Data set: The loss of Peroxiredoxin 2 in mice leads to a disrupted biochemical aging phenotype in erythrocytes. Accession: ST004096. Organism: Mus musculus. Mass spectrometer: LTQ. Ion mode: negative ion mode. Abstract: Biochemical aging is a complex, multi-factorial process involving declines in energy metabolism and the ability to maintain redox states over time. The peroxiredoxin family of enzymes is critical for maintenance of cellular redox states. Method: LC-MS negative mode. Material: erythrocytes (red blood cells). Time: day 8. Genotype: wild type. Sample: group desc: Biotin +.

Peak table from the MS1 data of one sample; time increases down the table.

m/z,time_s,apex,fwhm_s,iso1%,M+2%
560.5,244,1.3e3,4,45,-
475.4,244,1.3e3,2,-,-
348.1,244,1.2e3,8,-,-
234.1,244,1.1e3,3,-,-
479.7,244,9.6e2,6,-,-
742.2,244,9.5e2,4,-,-
222.1,245,2.6e3,2,-,-
482.5,245,1.9e3,3,-,-
236.3,245,1.7e3,3,-,-
458.3,245,1.4e3,3,-,-
713.5,245,1.4e3,3,-,-
326.5,245,1.2e3,6,-,-
552.3,245,1.2e3,3,-,-
547.0,245,1.2e3,5,-,-
412.0,245,1.2e3,5,-,-
471.5,245,1.1e3,9,-,-
404.3,245,9.7e2,8,-,-
670.7,245,2.2e3,3,-,-
191.1,245,2.1e3,5,-,-
396.2,245,1.8e3,6,-,-
518.6,245,1.8e3,3,54,-
206.0,245,1.5e3,6,-,-
472.9,245,1.1e3,5,-,-
310.9,245,1.1e3,6,-,-
272.6,246,2.2e3,4,-,-
414.5,246,1.5e3,5,-,-
586.1,246,1.5e3,3,-,-
370.4,246,1.3e3,3,-,-
387.2,246,1.3e3,4,-,-
606.4,246,1.3e3,3,-,-
445.6,246,1.2e3,3,-,-
602.8,246,1.1e3,4,-,-
647.6,246,9.6e2,3,-,-
375.7,246,9.6e2,3,-,-
392.7,246,1.5e3,3,-,-
301.4,246,1.3e3,5,-,-
335.5,246,1.1e3,3,-,-
502.5,246,1.6e3,6,-,-
268.4,246,1.6e3,9,-,-
522.7,246,1.1e3,4,-,-
588.9,247,4.9e3,2,24,-
664.4,247,1.5e3,3,41,-
532.2,247,1.4e3,5,-,-
376.6,247,1.3e3,7,-,-
248.2,247,1.3e3,1,-,-
389.9,247,1.3e3,3,-,-
631.8,247,1.2e3,3,-,-
504.0,247,1.2e3,3,-,-
468.4,247,9.5e2,4,-,-
372.2,247,2.0e3,4,-,-
301.1,247,1.8e3,7,-,-
293.2,247,1.7e3,8,-,-
294.1,247,1.5e3,7,-,-
302.9,247,1.4e3,4,-,-
405.3,247,1.2e3,7,-,-
533.1,247,1.1e3,2,-,-
358.0,247,1.1e3,2,-,-
463.7,247,1.0e3,6,-,-
336.0,247,9.6e2,9,-,-
381.0,247,9.5e2,3,-,-
604.1,248,2.9e3,4,-,-
505.9,248,1.2e3,4,-,-
419.6,248,1.1e3,6,-,-
612.7,248,1.1e3,6,-,-
413.3,248,9.8e2,5,-,-
328.4,248,1.9e3,8,-,-
365.0,248,1.6e3,4,-,-
348.5,248,1.3e3,13,-,-
386.7,248,1.1e3,4,-,-
473.5,248,1.1e3,3,-,-
687.3,248,1.0e3,4,-,-
340.7,248,9.7e2,3,-,-
281.1,249,9.1e3,3,-,-
342.5,249,1.9e3,5,-,-
343.8,249,1.5e3,3,-,-
456.3,249,1.3e3,6,-,-
366.2,249,1.2e3,2,-,-
370.9,249,1.1e3,2,-,-
382.4,249,1.1e3,3,-,-
454.6,249,1.3e3,4,-,-
512.5,249,1.2e3,1,-,-
528.7,249,1.1e3,2,-,-
615.7,249,1.1e3,4,-,-
192.1,249,1.0e3,4,-,-
402.4,249,1.0e3,6,-,-
252.1,249,1.6e3,10,-,-
462.7,249,1.3e3,3,-,-
238.1,249,1.3e3,20,-,-
322.9,249,1.1e3,4,-,-
260.1,249,9.7e2,5,-,-
162.1,250,4.6e3,4,-,-
286.6,250,2.9e3,16,-,-
250.2,250,1.6e3,4,-,-
193.1,250,1.6e3,12,-,-
434.0,250,1.3e3,14,-,-
347.1,250,1.0e3,8,-,-
404.7,250,1.5e3,4,-,-
450.0,250,1.4e3,5,-,-
302.5,250,1.1e3,3,-,-
571.6,250,1.1e3,5,-,-
